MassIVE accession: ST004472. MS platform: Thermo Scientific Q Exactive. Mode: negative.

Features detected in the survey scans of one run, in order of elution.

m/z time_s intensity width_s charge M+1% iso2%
211.882 944 5.9e4 41 - - -
147.022 947 5.9e4 19 - - -
145.970 948 6.2e4 52 - - -
104.035 949 7.4e4 2 - - -
105.955 949 5.0e4 25 - - -
104.035 952 7.2e4 17 - - -
155.065 952 5.8e4 7 - - -
147.023 954 6.2e4 3 - - -
155.065 957 5.2e4 5 - - -
146.909 958 4.5e4 26 - - -
281.107 958 4.5e4 15 - - -
141.029 960 5.5e4 6 - - -
365.051 960 9.1e4 77 1 15 -
141.070 961 6.8e4 4 - - -
147.023 962 6.1e4 12 - - -
217.105 962 3.8e4 31 - - -
135.895 963 4.6e4 45 - - -
195.905 965 1.2e5 34 - - -
134.894 966 3.9e5 47 - - -
215.837 968 4.0e5 61 - - -
140.964 968 3.7e5 3 - - -
270.003 968 3.1e5 105 - - -
136.891 968 1.2e5 47 - - -
271.998 968 1.1e5 102 - - -
272.883 968 9.0e4 31 - - -
192.911 969 4.4e4 30 - - -
141.070 970 3.3e5 2 - - -
217.835 970 1.9e5 61 - - -
155.065 970 5.1e4 7 - - -
77.015 970 4.1e4 10 - - -
141.070 972 3.0e5 3 - - -
313.931 972 1.1e5 23 - - -
147.023 972 4.1e4 10 - - -
355.977 972 4.0e4 16 1 32 -
98.972 973 1.1e5 26 - - -
114.019 973 4.9e4 199 - - -
212.834 973 3.9e4 33 - - -
140.963 974 2.9e5 11 - - -
155.065 974 5.5e4 6 - - -
314.930 975 4.3e4 23 - - -
96.960 975 6.8e4 95 - - -
141.070 977 2.9e5 8 - - -
104.035 977 6.1e4 22 - - -
239.016 981 3.9e5 87 - - -
239.039 981 1.1e5 23 - - -
141.070 982 2.3e5 8 - - -
140.963 984 2.4e5 7 - - -
155.065 984 6.5e4 17 - - -
141.070 986 1.8e5 3 - - -
104.035 990 5.4e4 16 - - -
141.070 991 1.8e5 6 - - -
156.998 993 1.0e5 5 - - -
155.065 993 5.3e4 13 - - -
77.015 993 3.8e4 36 - - -
125.900 994 3.2e5 118 - - -
141.070 999 1.6e5 8 - - -
282.957 1000 4.0e4 47 - - -
140.963 1004 1.6e5 10 - - -
148.970 1004 4.3e4 76 - - -
155.065 1005 5.1e4 9 - - -
260.975 1007 3.8e4 46 - - -
147.022 1008 4.4e4 15 - - -
141.070 1008 1.4e5 10 - - -
155.063 1008 4.8e4 14 - - -
95.010 1008 3.8e4 18 - - -
155.065 1010 4.8e4 12 - - -
140.964 1012 1.1e5 7 - - -
154.941 1012 4.1e4 9 - - -
272.883 1015 9.9e4 45 - - -
141.070 1019 1.2e5 21 - - -
147.022 1019 4.0e4 23 - - -
140.964 1022 1.1e5 5 - - -
391.908 1028 4.2e4 32 - - -
315.927 1028 4.6e4 33 - - -
232.924 1036 5.5e4 93 - - -
195.086 1037 6.4e4 33 - - -
255.107 1038 2.4e5 32 - - -
320.047 1038 1.4e5 81 - - -
94.951 1038 4.6e4 22 - - -
173.031 1039 1.1e5 8 - - -
140.963 1039 1.0e5 7 - - -
131.035 1039 6.3e4 11 - - -
154.940 1039 6.0e4 5 - - -
258.081 1041 6.0e4 31 - - -
141.070 1042 9.6e4 2 - - -
155.065 1042 6.7e4 18 - - -
155.063 1042 5.3e4 9 - - -
95.010 1042 4.2e4 15 - - -
145.042 1043 1.6e5 4 - - -
369.197 1044 4.4e4 24 - - -
173.957 1045 8.8e4 74 1 20 -
145.153 1045 2.0e5 4 1 7 -
173.176 1045 1.0e5 4 - - -
141.070 1045 9.4e4 4 - - -
95.010 1045 4.5e4 16 - - -
146.908 1045 4.5e4 7 - - -
174.101 1046 1.3e5 30 - - -
155.063 1046 5.8e4 14 - - -
196.994 1047 2.7e5 74 - - -
217.057 1047 8.7e4 32 - - -
341.191 1047 5.9e4 25 - - -
236.100 1047 5.4e4 30 - - -
248.071 1047 4.6e4 44 - - -
227.101 1047 2.7e5 33 1 10 -
145.042 1047 2.0e5 14 - - -
132.086 1047 1.2e5 31 - - -
173.031 1047 1.1e5 9 - - -
140.964 1047 9.7e4 4 - - -
131.035 1047 5.6e4 3 - - -
347.216 1047 4.6e4 22 - - -
287.110 1047 3.8e4 36 - - -
230.075 1048 9.9e4 26 - - -
303.087 1048 5.4e4 32 - - -
185.090 1048 3.9e4 29 - - -
104.035 1048 3.8e4 52 - - -
76.970 1049 2.2e5 102 - - -
156.077 1049 2.1e5 34 - - -
146.095 1049 1.1e5 29 - - -
319.063 1049 9.0e4 33 - - -
271.081 1049 6.6e4 50 - - -
241.086 1052 1.3e5 29 - - -
155.065 1052 6.0e4 18 - - -
77.015 1053 3.8e4 4 - - -
293.063 1055 6.0e4 48 - - -
398.123 1055 4.7e4 41 - - -
145.154 1056 1.7e5 9 - - -
131.035 1056 6.2e4 11 - - -
94.951 1056 4.7e4 35 - - -
141.071 1060 8.6e4 12 - - -
265.057 1060 5.9e4 62 - - -
146.908 1060 4.4e4 17 - - -
145.043 1060 1.2e5 3 - - -
140.964 1060 6.8e4 3 - - -
154.941 1060 4.5e4 3 - - -
173.031 1061 6.9e4 7 - - -
95.010 1062 4.5e4 14 - - -
97.000 1062 4.2e4 11 - - -
141.070 1066 7.8e4 9 - - -
155.062 1066 5.4e4 9 - - -
97.000 1066 4.6e4 8 - - -
95.010 1066 4.3e4 7 - - -
76.970 1067 2.0e5 30 - - -
145.042 1068 1.1e5 11 - - -
355.977 1069 9.1e4 106 1 19 -
279.000 1070 6.5e4 121 - - -
145.154 1070 9.3e4 8 - - -
173.177 1070 4.1e4 10 - - -
140.964 1072 6.5e4 8 - - -
77.015 1075 4.0e4 50 - - -
141.070 1076 7.2e4 12 - - -
145.042 1077 8.0e4 8 - - -
96.939 1079 5.8e4 11 - - -
279.997 1080 4.5e4 117 - - -
95.010 1081 3.9e4 11 - - -
141.071 1082 5.8e4 9 - - -
145.042 1084 6.5e4 6 - - -
96.939 1086 7.1e4 14 - - -
140.964 1086 6.7e4 17 - - -
145.043 1086 5.4e4 7 - - -
141.071 1087 5.7e4 3 - - -
97.000 1088 6.6e4 10 - - -
173.957 1089 5.9e4 5 - - -
141.069 1090 6.5e4 10 - - -
173.957 1092 5.2e4 3 - - -
154.940 1093 5.3e4 17 - - -
94.951 1093 3.9e4 17 - - -
391.908 1095 5.5e4 43 - - -
295.920 1095 4.6e4 49 - - -
247.990 1096 2.3e5 112 - - -
315.927 1097 6.6e4 53 - - -
173.957 1097 5.1e4 8 - - -
155.063 1097 5.3e4 3 - - -
97.000 1098 7.8e4 12 - - -
141.070 1098 6.2e4 13 - - -
145.153 1098 5.2e4 19 - - -
95.010 1098 4.0e4 17 - - -
155.062 1099 4.7e4 19 - - -
96.939 1100 8.4e4 16 - - -
140.963 1100 5.8e4 17 - - -
154.940 1100 5.5e4 17 - - -
145.042 1100 4.2e4 6 - - -
237.957 1101 4.0e4 53 - - -
214.131 1101 3.9e4 12 - - -
97.000 1108 9.0e4 11 - - -
141.070 1108 5.5e4 15 - - -
155.063 1108 5.4e4 10 - - -
95.010 1108 3.8e4 10 - - -
173.957 1108 4.7e4 7 - - -
140.964 1109 5.6e4 9 - - -
154.940 1109 5.5e4 9 - - -
96.939 1113 9.7e4 9 - - -
155.064 1113 4.3e4 5 - - -
96.939 1115 7.2e4 4 - - -
141.070 1115 4.8e4 5 - - -
140.963 1115 4.0e4 4 - - -
155.063 1115 5.0e4 4 - - -
96.939 1118 9.9e4 5 - - -
154.940 1118 5.3e4 5 - - -
140.963 1118 5.1e4 5 - - -
94.951 1118 4.0e4 16 - - -
173.957 1119 5.4e4 9 - - -
97.000 1119 9.9e4 9 - - -
147.030 1123 7.2e4 58 - - -
140.964 1129 4.3e4 6 - - -
96.960 1131 5.1e4 10 - - -
155.062 1131 4.9e4 3 - - -
194.992 1131 4.3e4 4 - - -
96.939 1135 1.1e5 6 - - -
154.940 1135 5.3e4 14 - - -
194.819 1135 4.5e4 6 - - -
155.064 1135 4.4e4 3 - - -
94.951 1135 3.8e4 13 - - -
